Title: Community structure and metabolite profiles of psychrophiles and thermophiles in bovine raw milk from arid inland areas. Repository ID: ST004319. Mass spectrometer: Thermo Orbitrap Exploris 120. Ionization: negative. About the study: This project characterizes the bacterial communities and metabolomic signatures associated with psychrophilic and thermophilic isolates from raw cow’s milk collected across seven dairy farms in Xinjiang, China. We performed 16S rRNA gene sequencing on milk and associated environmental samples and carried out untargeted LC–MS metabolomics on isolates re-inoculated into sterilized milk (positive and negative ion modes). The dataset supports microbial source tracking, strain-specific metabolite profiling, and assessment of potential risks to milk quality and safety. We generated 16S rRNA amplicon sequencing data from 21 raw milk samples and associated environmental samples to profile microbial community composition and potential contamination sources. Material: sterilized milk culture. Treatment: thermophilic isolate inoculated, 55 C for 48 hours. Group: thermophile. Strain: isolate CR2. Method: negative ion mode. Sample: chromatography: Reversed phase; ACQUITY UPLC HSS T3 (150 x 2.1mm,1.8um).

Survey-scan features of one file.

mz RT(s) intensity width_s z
581.357 279 2.2e4 6 -
196.985 279 5.2e4 3 -
209.119 279 3.2e4 3 -
213.150 279 2.3e4 4 -
323.187 279 5.1e4 3 1
261.117 279 3.6e4 2 -
567.189 279 2.5e4 4 1
215.166 279 1.9e4 2 -
100.934 280 1.3e5 4 -
239.166 280 4.9e4 2 -
777.228 280 4.1e4 4 1
145.051 280 3.7e4 34 -
459.131 280 2.2e4 3 -
623.242 280 3.7e4 2 -
361.003 280 2.0e4 2 -
507.131 280 7.8e4 2 1
587.110 281 9.5e4 2 1
439.215 281 4.1e4 3 -
320.043 281 1.9e4 2 -
196.041 281 2.1e4 2 -
285.127 281 2.1e4 2 -
307.192 281 2.3e5 3 1
255.080 281 2.7e4 2 -
259.101 282 1.3e5 2 1
227.129 282 3.1e4 3 -
194.894 282 2.3e4 2 -
721.216 282 5.1e4 5 1
365.071 282 3.2e4 2 -
409.097 282 2.4e4 5 -
428.079 282 2.0e4 3 -
309.171 282 1.6e5 3 1
101.025 282 8.8e4 5 -
394.976 282 3.2e4 2 -
275.032 282 2.8e4 2 -
117.929 283 2.4e5 20 -
315.022 283 4.0e4 83 -
639.237 283 2.3e4 2 -
269.132 283 6.9e4 2 -
118.927 283 6.6e4 12 -
735.361 283 5.7e4 3 1
129.020 283 4.5e4 150 -
257.078 283 3.9e4 21 -
194.918 283 2.5e4 3 -
356.172 283 2.7e5 3 1
130.088 283 8.6e4 4 -
361.164 283 8.4e4 3 -
587.361 283 6.8e4 2 1
467.142 283 4.1e4 2 -
310.990 283 3.9e4 20 -
423.134 283 3.8e4 2 -
176.895 283 3.4e4 32 -
403.307 283 2.2e4 3 -
429.120 283 2.2e4 4 -
351.135 283 1.9e4 2 -
459.046 283 1.7e4 12 -
221.155 284 2.9e5 2 1
209.067 284 9.7e4 27 -
430.978 284 9.4e4 21 -
220.147 284 9.1e4 3 -
593.265 284 6.6e4 4 1
467.230 284 5.9e4 7 1
407.157 284 3.7e4 2 1
270.208 284 3.6e4 2 -
391.108 284 3.2e4 2 -
411.149 284 2.9e4 2 -
327.164 284 2.8e4 7 -
297.084 284 2.6e4 2 -
181.015 284 2.6e4 4 -
353.014 284 2.5e4 3 -
429.981 284 2.5e4 16 -
347.200 284 2.0e4 1 -
194.925 284 1.9e4 7 -
382.989 284 1.8e4 24 -
309.992 284 8.5e4 24 -
411.113 284 4.5e4 2 -
270.889 284 2.7e4 26 -
348.972 284 2.4e4 22 -
333.208 284 2.2e4 5 -
441.107 284 2.1e4 3 -
353.000 284 2.1e4 6 -
503.251 284 1.9e4 2 -
257.070 284 1.2e5 28 -
581.205 284 6.8e4 2 1
175.050 284 2.7e4 1 -
102.934 284 2.5e4 8 -
349.203 284 2.0e4 12 -
545.065 284 1.7e4 15 -
387.979 284 4.9e4 16 -
365.165 284 2.1e4 2 -
256.073 285 1.4e5 27 -
323.187 285 5.0e4 4 -
705.300 285 9.4e4 2 1
194.918 285 2.3e4 18 -
501.184 285 2.3e4 2 -
229.181 286 1.8e4 4 -
100.934 286 1.9e5 6 -
123.902 286 8.4e4 7 -
210.932 286 4.3e4 37 -
535.147 286 3.8e4 2 -
311.187 286 3.7e4 2 -
295.156 286 2.6e4 3 -
299.099 286 1.7e4 13 -
433.115 286 3.4e4 2 -
255.080 286 2.6e4 4 -
206.155 286 2.2e4 3 -
321.172 287 3.1e4 3 -
323.224 287 2.0e4 2 -
267.073 287 1.8e4 3 -
116.934 287 1.9e4 2 -
443.089 287 3.9e4 2 -
221.032 287 3.5e4 3 -
238.073 287 2.2e4 3 -
506.086 287 2.2e4 2 -
337.109 287 2.0e4 2 -
277.145 288 1.3e5 4 1
581.205 288 3.0e4 3 -
559.130 288 2.9e4 2 -
250.073 288 2.7e4 2 -
197.903 288 2.6e4 31 -
429.062 288 2.1e4 3 -
283.102 288 2.0e4 2 -
613.067 288 9.5e4 2 1
651.123 288 9.0e4 2 1
500.267 288 3.8e4 3 1
330.999 288 2.8e4 27 -
377.071 288 2.4e4 2 -
495.131 288 1.5e5 2 1
239.068 288 1.2e5 2 -
541.137 288 9.7e4 2 -
531.108 288 7.7e4 2 1
289.182 288 3.8e4 3 -
407.118 288 2.7e4 3 1
343.169 288 2.2e4 3 -
558.127 289 7.4e4 3 -
245.044 289 3.1e4 16 -
426.969 289 2.0e4 2 -
339.218 289 1.7e4 5 -
349.003 289 2.9e5 2 1
937.174 289 2.3e4 1 -
529.127 289 2.1e4 2 -
819.237 289 7.0e4 3 1
487.344 289 2.0e4 2 -
425.104 290 4.4e4 2 1
333.023 290 3.7e4 23 -
595.373 290 3.5e4 5 -
341.180 290 3.2e4 9 -
194.894 290 2.3e4 3 -
306.999 290 2.3e4 21 -
431.978 290 3.8e4 20 -
407.091 290 3.4e4 3 -
699.195 290 2.9e4 3 1
297.172 290 2.6e4 3 -
434.110 290 2.3e4 2 -
100.934 290 2.1e5 4 -
643.078 290 2.1e5 2 1
561.118 290 1.7e5 2 1
371.114 290 1.3e5 3 1
214.860 290 2.0e4 34 -
588.138 291 1.9e5 2 1
539.146 291 8.9e4 2 1
571.147 291 7.6e4 2 1
118.927 291 6.6e4 6 -
123.902 291 8.3e4 4 -
215.166 291 2.1e4 3 -
673.196 291 1.8e4 3 -
305.177 291 1.6e5 3 1
285.208 291 1.3e5 4 1
129.056 291 1.1e5 63 -
387.149 291 4.9e4 2 -
323.200 291 2.9e4 3 -
257.177 291 1.8e4 4 -
411.149 292 1.9e4 5 -
271.062 292 5.4e4 3 1
495.131 292 2.6e5 3 1
613.067 292 2.0e5 3 1
558.127 292 1.3e5 3 1
541.137 292 1.2e5 2 1
531.108 292 1.1e5 3 1
300.966 292 3.0e4 37 -
579.189 292 2.9e4 2 -
313.072 292 2.2e4 3 -
295.832 292 2.3e4 28 -
545.147 292 1.9e4 2 -
223.134 292 1.8e4 4 -
283.069 293 2.6e5 2 1
444.974 293 3.5e4 2 -
905.492 293 2.9e4 2 1
869.515 293 2.0e4 2 -
270.977 293 1.7e4 6 -
691.045 293 1.7e4 2 -
263.130 293 4.3e4 3 -
232.925 293 1.9e4 23 -
328.222 293 1.8e4 4 -
311.057 293 1.8e4 2 -
703.205 293 4.4e4 2 1
541.162 293 2.0e4 2 -
383.114 294 1.0e5 3 1
446.110 294 5.6e4 3 1
419.091 294 4.1e4 2 -
523.165 294 3.5e4 2 -
